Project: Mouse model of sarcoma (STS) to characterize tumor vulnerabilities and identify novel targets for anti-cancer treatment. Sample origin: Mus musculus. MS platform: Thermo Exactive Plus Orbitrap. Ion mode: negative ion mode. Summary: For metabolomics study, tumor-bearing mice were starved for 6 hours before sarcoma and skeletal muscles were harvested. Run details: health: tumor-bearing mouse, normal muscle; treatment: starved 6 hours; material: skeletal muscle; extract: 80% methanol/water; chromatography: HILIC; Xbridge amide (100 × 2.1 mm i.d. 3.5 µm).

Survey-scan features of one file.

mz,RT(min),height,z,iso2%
119.017,1.40,1.8e5,-,-
176.984,1.40,4.2e4,-,-
172.958,1.40,3.1e4,-,-
135.045,1.40,2.8e4,-,-
156.991,1.40,2.6e4,-,-
155.010,1.40,1.8e4,-,-
150.002,1.40,1.3e4,-,-
87.045,1.43,1.8e5,1,-
155.002,1.43,8.7e4,-,-
100.946,1.43,6.7e4,-,-
158.127,1.43,1.8e4,-,-
98.949,1.45,1.6e5,-,-
203.002,1.45,4.1e4,-,-
109.029,1.45,3.4e4,-,-
179.883,1.45,1.8e4,-,-
489.277,1.48,2.9e5,1,-
321.044,1.48,1.8e5,1,-
115.076,1.48,1.4e5,-,-
609.331,1.48,1.1e5,1,-
107.050,1.48,7.1e4,-,-
283.111,1.48,6.7e4,-,-
279.034,1.48,5.7e4,-,-
473.282,1.48,5.1e4,-,-
225.058,1.48,4.7e4,-,-
188.006,1.48,4.1e4,-,-
215.002,1.48,3.7e4,-,-
269.122,1.48,3.5e4,-,-
355.195,1.48,3.5e4,-,-
255.088,1.48,3.4e4,-,-
307.195,1.48,3.3e4,-,-
184.018,1.48,1.9e4,-,-
249.078,1.48,1.8e4,-,-
333.008,1.48,1.3e4,-,-
245.936,1.48,1.0e4,-,-
317.122,1.48,9.8e3,-,-
623.347,1.50,3.3e5,1,-
665.393,1.50,2.2e5,1,-
81.298,1.50,2.0e5,-,-
77.794,1.50,1.9e5,-,-
367.232,1.50,1.7e5,-,-
79.956,1.50,1.6e5,-,-
197.026,1.50,1.6e5,1,-
315.137,1.50,1.5e5,1,-
393.172,1.50,1.3e5,1,-
241.072,1.50,1.2e5,2,-
407.188,1.50,1.2e5,1,-
173.991,1.50,1.1e5,-,-
79.957,1.50,9.4e4,-,-
463.289,1.50,8.5e4,-,-
79.955,1.50,7.9e4,-,-
84.802,1.50,7.5e4,-,-
341.180,1.50,7.3e4,-,-
381.247,1.50,7.2e4,-,-
74.290,1.50,6.7e4,-,-
239.073,1.50,6.1e4,-,-
421.203,1.50,5.9e4,-,-
327.164,1.50,5.9e4,-,-
153.019,1.50,5.8e4,-,-
178.880,1.50,5.4e4,-,-
289.091,1.50,5.0e4,-,-
155.987,1.50,5.0e4,-,-
79.517,1.50,3.9e4,-,-
234.064,1.50,3.5e4,-,-
81.548,1.50,3.5e4,-,-
211.042,1.50,3.4e4,-,-
215.010,1.50,2.0e4,-,-
78.045,1.50,1.8e4,-,-
267.090,1.50,1.8e4,-,-
170.003,1.50,1.6e4,-,-
673.362,1.50,1.5e4,-,-
497.167,1.50,1.5e4,-,-
239.066,1.50,9.6e3,-,-
281.122,1.52,1.5e5,-,-
275.169,1.52,1.1e5,-,-
501.313,1.52,7.9e4,1,-
379.156,1.52,7.2e4,-,-
195.015,1.52,6.5e4,-,-
303.200,1.52,5.4e4,-,-
307.138,1.52,4.9e4,-,-
335.169,1.52,4.4e4,-,-
321.153,1.52,4.0e4,-,-
303.106,1.52,3.6e4,-,-
659.343,1.52,3.5e4,-,-
209.085,1.52,1.5e4,-,-
112.052,1.55,1.9e5,-,-
388.253,1.55,1.6e5,1,-
126.905,1.55,1.5e5,-,-
291.125,1.55,1.5e5,2,-
386.237,1.55,1.0e5,-,-
291.164,1.55,7.8e4,-,-
172.998,1.55,7.5e4,-,-
249.153,1.55,7.2e4,-,-
213.001,1.55,4.9e4,-,-
839.494,1.55,4.3e4,1,-
188.003,1.55,4.1e4,-,-
583.257,1.55,4.0e4,-,-
114.056,1.55,3.8e4,-,-
434.237,1.55,3.5e4,-,-
125.929,1.55,3.0e4,-,-
204.981,1.55,2.9e4,-,-
213.015,1.55,2.9e4,-,-
241.054,1.55,2.9e4,-,-
267.105,1.55,2.9e4,-,-
279.127,1.55,2.4e4,-,-
173.003,1.55,1.6e4,-,-
841.508,1.57,3.4e5,1,-
390.269,1.57,1.9e5,1,-
321.211,1.57,1.5e5,1,-
143.108,1.57,1.3e5,1,-
362.237,1.57,1.1e5,-,-
162.903,1.57,8.4e4,-,-
164.900,1.57,4.6e4,-,-
279.996,1.57,4.1e4,-,-
305.176,1.57,3.9e4,-,-
274.039,1.57,2.6e4,-,-
391.180,1.57,1.9e4,-,-
153.992,1.57,1.4e4,-,-
132.045,1.57,1.3e4,-,-
819.520,1.59,3.3e5,-,-
793.507,1.59,2.5e5,1,-
769.507,1.59,2.2e5,-,-
277.145,1.59,1.0e5,-,-
218.997,1.59,8.5e4,-,-
869.536,1.59,8.2e4,-,-
217.018,1.59,7.4e4,-,-
116.907,1.59,7.4e4,-,-
118.904,1.59,7.3e4,-,-
311.259,1.59,6.5e4,1,-
285.244,1.59,6.2e4,-,-
791.491,1.59,5.1e4,1,-
767.491,1.59,3.5e4,1,-
120.901,1.59,2.6e4,-,-
180.879,1.59,2.5e4,-,-
90.837,1.59,2.4e4,-,-
249.007,1.59,2.3e4,-,-
196.011,1.59,2.2e4,-,-
249.032,1.59,2.1e4,-,-
227.038,1.59,2.1e4,-,-
257.212,1.59,1.9e4,-,-
429.195,1.59,1.8e4,-,-
203.989,1.59,1.8e4,-,-
213.012,1.59,1.8e4,-,-
368.263,1.59,1.6e4,-,-
172.958,1.59,1.5e4,-,-
123.056,1.59,1.4e4,-,-
207.012,1.62,1.9e5,1,-
112.986,1.62,9.5e4,-,-
201.026,1.62,5.9e4,-,-
427.322,1.62,2.1e4,-,-
176.984,1.62,1.6e4,-,-
111.020,1.62,1.6e4,-,-
111.009,1.62,9.8e3,-,-
146.908,1.64,2.9e5,-,-
447.135,1.64,1.5e5,1,-
148.907,1.64,1.3e5,-,-
461.249,1.64,7.8e4,-,-
370.279,1.64,4.7e4,-,-
196.025,1.64,2.9e4,-,-
743.488,1.64,2.2e4,-,-
179.038,1.64,2.0e4,-,-
183.103,1.64,1.5e4,-,-
258.044,1.64,1.4e4,-,-
199.007,1.67,2.2e5,-,-
239.129,1.67,1.9e5,-,-
343.228,1.67,1.8e5,-,-
820.524,1.67,1.6e5,1,26
795.521,1.67,1.4e5,1,16
195.139,1.67,1.0e5,-,-
770.510,1.67,9.7e4,-,-
137.024,1.67,8.2e4,-,-
449.150,1.67,6.5e4,-,-
103.957,1.67,4.7e4,-,-
241.144,1.67,3.2e4,-,-
105.955,1.67,2.8e4,-,-
870.542,1.67,2.8e4,-,-
149.945,1.67,2.5e4,-,-
155.071,1.67,2.1e4,-,-
203.997,1.67,2.0e4,-,-
239.165,1.69,3.3e5,1,-
237.150,1.69,3.0e5,-,-
116.934,1.69,2.9e5,-,-
319.228,1.69,2.6e5,1,-
249.186,1.69,2.1e5,-,-
771.522,1.69,2.0e5,1,-
275.202,1.69,2.0e5,-,-
361.237,1.69,1.9e5,-,-
223.134,1.69,1.4e5,-,-
171.012,1.69,1.3e5,-,-
345.243,1.69,1.0e5,-,-
265.218,1.69,9.1e4,-,-
147.947,1.69,9.0e4,-,-
321.243,1.69,8.5e4,-,-
247.171,1.69,7.9e4,-,-
335.221,1.69,6.5e4,-,-
227.997,1.69,6.5e4,-,-
250.146,1.69,6.4e4,-,-
267.197,1.69,5.7e4,-,-
154.064,1.69,4.8e4,-,-
70.060,1.69,4.2e4,-,-
187.098,1.69,3.8e4,-,-
